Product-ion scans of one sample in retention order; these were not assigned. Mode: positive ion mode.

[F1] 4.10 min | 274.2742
strong (>30%): 212.235 255.249 274.275
medium (5-30%): 86.061 88.072 100.077 106.086 128.988 184.143 199.153 213.238 217.122 254.254 257.252 272.258
weak (<5%): 102.083 169.079

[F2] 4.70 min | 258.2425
strong (>30%): 230.248 258.242
medium (5-30%): 240.232
weak (<5%): 90.057 101.040 105.068 119.082 148.901 169.812 210.142 212.235 230.142 231.249

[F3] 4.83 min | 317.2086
strong (>30%): 254.248 317.208
medium (5-30%): 270.277
weak (<5%): 81.065 83.084 86.059 94.073 97.097 102.053 107.087 121.102 123.117 125.094 149.077 161.133 173.097 174.018 211.115 212.233 224.070 230.851 243.029 255.249 256.064 261.202 274.277 284.184 286.808

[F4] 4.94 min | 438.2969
strong (>30%): 199.165 266.284 420.284 438.299
medium (5-30%): 79.055 84.012 91.050 102.066 119.084 124.077 133.084 149.097 155.014 156.014 163.152 187.148 198.930 210.100 227.098 247.175 284.295 285.307 347.293 364.264 377.228 379.239 429.249 436.340

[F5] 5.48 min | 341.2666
strong (>30%): 341.266
weak (<5%): 81.071 83.086 93.068 109.103 121.100 153.102 175.154 179.143 214.181 228.206 280.263 283.291 298.271 322.279 324.322

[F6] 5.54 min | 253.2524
strong (>30%): 141.128 253.253
medium (5-30%): 81.070 85.097 95.084 102.092 111.119 123.115 235.246
weak (<5%): 83.081 97.101 107.084 111.886 151.149 165.133 169.150 211.861

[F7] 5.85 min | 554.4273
strong (>30%): 255.232
medium (5-30%): 256.236 537.403
weak (<5%): 89.059 133.085 177.111 227.201 228.202 538.400 554.424

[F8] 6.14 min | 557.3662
strong (>30%): 557.367
weak (<5%): 81.069 89.059 147.116 171.140 173.147 255.232 256.236 259.239 263.234 413.251

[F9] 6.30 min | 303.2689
strong (>30%): 81.033 95.085 303.269
medium (5-30%): 79.053 81.069 83.085 91.054 93.069 95.048 97.100 105.070 107.084 109.100 117.069 119.085 121.065 121.100 123.080 123.118 131.085 133.102 135.116 145.101 147.116 149.131 159.116 161.133 285.260

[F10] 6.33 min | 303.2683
strong (>30%): 81.032 81.069 83.085 95.084 303.268
medium (5-30%): 79.053 91.053 93.069 95.049 97.100 105.070 107.085 109.100 111.115 119.085 121.064 121.100 123.080 123.115 131.084 133.100 135.115 145.099 149.095 149.130 159.117 173.131 285.257

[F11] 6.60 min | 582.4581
strong (>30%): 283.263
medium (5-30%): 284.266 565.432
weak (<5%): 89.058 133.085 177.111 285.267 566.437 582.459

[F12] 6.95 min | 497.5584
strong (>30%): 497.559
weak (<5%): 81.102 85.099 89.096 95.126 99.026 107.134 109.147 121.154 135.174 149.195 151.137 171.208 177.186 302.355 379.408 418.491 494.527 495.544

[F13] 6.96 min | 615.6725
strong (>30%): 615.671
medium (5-30%): 613.690
weak (<5%): 83.120 89.097 93.110 95.127 107.130 119.136 121.153 133.143 135.174 147.178 149.197 189.244 359.322 435.528 495.589 569.646 595.738 612.639 612.728 613.136 613.777

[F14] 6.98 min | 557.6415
strong (>30%): 557.642
medium (5-30%): 81.103 83.119 95.126 109.147 133.142
weak (<5%): 79.086 87.080 91.091 93.112 107.131 119.138 121.155 124.130 134.146 149.195 150.152 177.187 221.233 435.530 554.606 554.655 554.721 555.560 555.665

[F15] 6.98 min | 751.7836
strong (>30%): 751.785
medium (5-30%): 95.126 199.217 241.285 511.595 571.642 572.652 631.689 691.734 747.803 748.811 749.804
weak (<5%): 109.147 119.134 133.141 135.177 147.180 175.223 177.186 184.153 225.282 242.290 451.551 512.599 569.661 573.662 632.691 692.729

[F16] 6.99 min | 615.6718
strong (>30%): 615.672
medium (5-30%): 613.693
weak (<5%): 81.104 93.107 95.125 99.122 105.115 109.145 121.151 133.145 134.149 135.180 161.199 186.186 211.189 216.236 261.210 278.332 331.315 357.441 359.321 437.523 569.642 612.673 612.724 612.921 613.586 613.869

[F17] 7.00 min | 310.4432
strong (>30%): 81.104 86.095 93.109 95.127 100.121 107.132 109.148 121.150 128.162 135.174 149.195
medium (5-30%): 84.118 94.111 111.125 114.137 115.129 122.156 123.167 147.141 150.199 156.200 167.205 224.237 253.302 293.367

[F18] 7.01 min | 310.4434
strong (>30%): 95.125 100.116 111.128 114.139 115.148 135.178 142.182 149.195 153.194 227.236
medium (5-30%): 79.089 83.084 117.116 125.155 128.164 141.184 142.144 155.151

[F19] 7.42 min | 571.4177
strong (>30%): 569.402 571.416
weak (<5%): 267.269 285.278

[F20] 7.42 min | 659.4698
strong (>30%): 657.457 659.470
weak (<5%): 87.041 89.057 91.054 95.085 109.104 111.116 119.083 135.115 147.119 168.105 199.150 199.172 205.198 227.198 283.262 311.292 312.298 337.302 357.351 363.163 375.202 403.358 417.403 457.275 656.447 656.521

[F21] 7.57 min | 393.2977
strong (>30%): 149.023 393.298
medium (5-30%): 167.035
weak (<5%): 81.071 113.131 121.028 150.027 151.025 281.170 391.304 391.334

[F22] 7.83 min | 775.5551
strong (>30%): 775.555
medium (5-30%): 340.329 773.539
weak (<5%): 89.058 133.086 184.072 227.202 311.297 339.326 341.330 463.248 754.566 771.610 772.610

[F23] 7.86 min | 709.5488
strong (>30%): 339.326
medium (5-30%): 89.058 133.085 143.106 171.137 199.169 227.201 255.232 283.264 340.329
weak (<5%): 85.102 99.080 117.091 177.112 228.202 256.236 284.267 341.332 383.349 471.405

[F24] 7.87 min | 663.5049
strong (>30%): 171.137 255.231 339.326
medium (5-30%): 89.058 133.086 172.141 199.169 227.200 256.235 340.329
weak (<5%): 85.100 177.112 200.172 228.204 341.335 383.353 660.469 661.470

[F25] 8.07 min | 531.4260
strong (>30%): 171.138 199.169 227.200 255.232
medium (5-30%): 172.141 200.171 228.205 256.237
weak (<5%): 83.085 85.099 95.084 109.102 110.106 125.086 127.114 137.134 143.014 201.174 212.953 229.201 257.243 274.185 339.328 386.385 514.445 515.403 528.368 529.414

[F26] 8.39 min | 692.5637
strong (>30%): 227.200
medium (5-30%): 171.137 199.169 228.203 255.231 283.262 692.565
weak (<5%): 172.141 200.172 229.208 256.235 284.266

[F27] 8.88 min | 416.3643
strong (>30%): 151.074 416.364
medium (5-30%): 123.079 150.067 152.079 177.090 191.106
weak (<5%): 85.099 107.048 111.042 121.064 122.071 135.080 137.060 149.096 153.078 162.065 163.077 163.112 164.081 165.090 176.081 178.092 192.110 205.121 206.129 219.136 414.384

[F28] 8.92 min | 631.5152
strong (>30%): 227.201 255.232
medium (5-30%): 199.170 228.204 256.235 283.262
weak (<5%): 229.207 257.238 284.270

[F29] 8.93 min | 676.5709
strong (>30%): 227.201 255.232 676.572
medium (5-30%): 171.139 199.170 228.201 256.234 283.263 311.295 312.300
weak (<5%): 87.042 95.084 172.141 175.140 229.215 251.236 309.272 536.538 537.480 631.414

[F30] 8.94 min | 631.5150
strong (>30%): 227.200 255.232
medium (5-30%): 199.169 228.204 256.235 283.263
weak (<5%): 171.138 200.172 229.209 257.242 284.266

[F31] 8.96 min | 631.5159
strong (>30%): 227.201 255.232
medium (5-30%): 171.137 199.168 228.202 256.234 283.263 311.295 312.298
weak (<5%): 81.068 85.101 95.084 109.100 146.114 161.134 172.139 175.128 200.173 229.210 255.181 284.265 386.379 631.521

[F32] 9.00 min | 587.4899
strong (>30%): 227.201 255.232
medium (5-30%): 228.204 256.236
weak (<5%): 199.171 229.210 257.241 283.264

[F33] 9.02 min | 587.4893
strong (>30%): 227.200 255.232
medium (5-30%): 199.169 228.205 256.236 283.262
weak (<5%): 81.069 95.083 97.101 200.173 229.204 257.239 284.265

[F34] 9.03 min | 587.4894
strong (>30%): 227.201 255.232
medium (5-30%): 199.168 228.205 256.235 283.264 311.296
weak (<5%): 81.068 85.100 95.087 170.039 171.140 200.172 266.265 284.268 362.178 530.378 584.565 585.455 585.501

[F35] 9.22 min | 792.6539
strong (>30%): 227.201 255.232 283.263 792.658
medium (5-30%): 199.170 228.204 256.236 284.266 311.295
weak (<5%): 81.068 89.060 117.092 177.111 257.239 285.271 299.258 309.280 312.300 789.625 790.626

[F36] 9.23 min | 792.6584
strong (>30%): 227.201 283.264 792.659
medium (5-30%): 228.205 255.232 284.268
weak (<5%): 95.085 199.171 256.237 271.233 299.260 309.282 310.285 311.295 312.298 327.294 339.332 789.548 789.628 790.634

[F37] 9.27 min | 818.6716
strong (>30%): 227.200 309.279 814.610 815.612 818.670
medium (5-30%): 228.203 310.282 311.298 816.613
weak (<5%): 81.071 135.122 138.098 147.087 154.066 167.199 185.132 229.204 235.009 243.183 276.210 283.262 312.296 441.360 509.282 511.241 582.788 617.483 814.269

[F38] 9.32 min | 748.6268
strong (>30%): 227.199 283.263 309.280 748.626
medium (5-30%): 199.165 228.204 255.232 284.268 310.276 311.294 746.621
weak (<5%): 83.087 95.089 97.099 99.086 111.906 131.106 199.118 229.205 233.174 271.221 285.265 323.269 551.382 618.870 745.501 745.592 746.543

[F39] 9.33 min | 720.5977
strong (>30%): 227.199 255.230 283.264 720.601
medium (5-30%): 199.168 228.202 256.229 284.264 311.292
weak (<5%): 85.103 89.060 105.067 152.116 175.125 200.173 229.203 285.263 301.068 312.298 313.288 327.289 377.320 416.315 469.310 525.371 595.823 623.255 718.566

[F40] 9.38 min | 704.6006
strong (>30%): 227.200 283.260 704.602
medium (5-30%): 102.127 228.201 255.231 282.148 284.268 309.285
weak (<5%): 95.084 101.875 143.115 152.998 190.116 199.171 200.144 226.120 228.060 234.077 305.030 346.186 357.149 462.274 489.364 520.389 589.477 701.398 701.475

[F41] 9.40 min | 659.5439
strong (>30%): 227.200 255.232 283.264
medium (5-30%): 199.167 228.205 284.267 311.292
weak (<5%): 81.031 101.059 111.078 125.128 133.103 152.935 163.108 199.095 211.204 229.201 247.234 249.839 256.235 283.213 285.273 309.279 313.297 359.282 376.346 412.376 657.369

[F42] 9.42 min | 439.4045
strong (>30%): 439.405
medium (5-30%): 98.984 436.393 437.233
weak (<5%): 149.141 159.119 188.150 191.154 205.171 258.046 285.226 302.269 305.673 310.275 311.247 325.265 353.330 383.333 404.240 411.308 412.380 421.367 424.158 436.998 437.393 437.521

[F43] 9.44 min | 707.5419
strong (>30%): 707.545
medium (5-30%): 704.525 705.427
weak (<5%): 95.087 138.064 143.111 203.111 227.199 244.158 248.206 255.214 283.184 283.262 291.209 309.262 332.248 375.297 386.316 407.324 425.411 480.256 517.521 577.509 693.560 703.517 704.481 704.612 705.610

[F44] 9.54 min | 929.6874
strong (>30%): 929.692
medium (5-30%): 255.231 256.237 283.276
weak (<5%): 93.068 227.200 228.196 233.170 309.272 311.294 312.302 574.906 601.396 673.468 690.005 729.514 892.909 925.733 926.773 927.406 927.721 928.120

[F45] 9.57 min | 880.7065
strong (>30%): 227.202 255.232 283.267 311.296 880.712
medium (5-30%): 154.160 228.201 256.235 409.282 473.201
weak (<5%): 81.067 183.165 215.105 228.175 284.271 312.287 356.323 387.304 443.369 510.914 551.340 563.417 602.400 642.533 798.548 799.622 850.618 878.642

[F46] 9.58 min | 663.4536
strong (>30%): 327.077 439.203 495.266 607.393 663.454
medium (5-30%): 251.047 383.141 384.144 440.207 496.271 551.330 552.336 608.396 609.396
weak (<5%): 131.081 147.117 153.068 252.050 307.107 328.082 329.082 363.175 385.148 441.217 497.276 551.268 553.336 610.414

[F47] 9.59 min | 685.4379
strong (>30%): 685.438
weak (<5%): 121.089 147.067 151.147 230.103 262.251 263.247 283.262 299.259 496.270 553.321 620.516 637.509 647.608 664.452 664.603 665.446 665.640 666.460 682.426 683.433 683.860

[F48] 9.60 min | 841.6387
strong (>30%): 841.639
weak (<5%): 117.091 227.202 255.232 283.262 284.269 312.299 532.244 585.399 613.426 695.979 759.899 837.687 838.678 838.715 839.708

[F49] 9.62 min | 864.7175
strong (>30%): 864.717
medium (5-30%): 227.203 255.231 283.264 309.287 311.292 312.300
weak (<5%): 83.084 89.062 128.060 228.200 229.207 256.224 257.130 271.226 282.702 283.725 284.263 309.255 312.270 313.301 443.396 556.409 560.481 667.486 854.956 862.656 862.711

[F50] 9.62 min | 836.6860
strong (>30%): 227.199 255.233 283.264 311.295 836.683
medium (5-30%): 95.083 226.121 227.167 228.206 256.235 283.233 284.265 312.293 360.274 557.380 585.390
weak (<5%): 88.901 131.105 235.166 261.184 281.248 311.342 415.331 449.409 575.379 586.412 613.429 824.782

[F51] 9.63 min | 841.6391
strong (>30%): 841.638
weak (<5%): 227.203 228.206 255.230 283.263 311.294 312.297 837.686 838.682

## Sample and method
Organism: Homo sapiens
Acquired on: maXis
Preparation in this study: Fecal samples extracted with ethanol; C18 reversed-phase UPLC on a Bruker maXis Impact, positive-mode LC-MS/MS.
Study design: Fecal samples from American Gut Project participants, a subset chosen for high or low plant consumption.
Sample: material: feces; method: C18 RP-UPLC, Bruker maXis Impact, positive mode; extract: ethanol
Project: AGP high/low plant consumption subset
Tags: fecal, human
Repository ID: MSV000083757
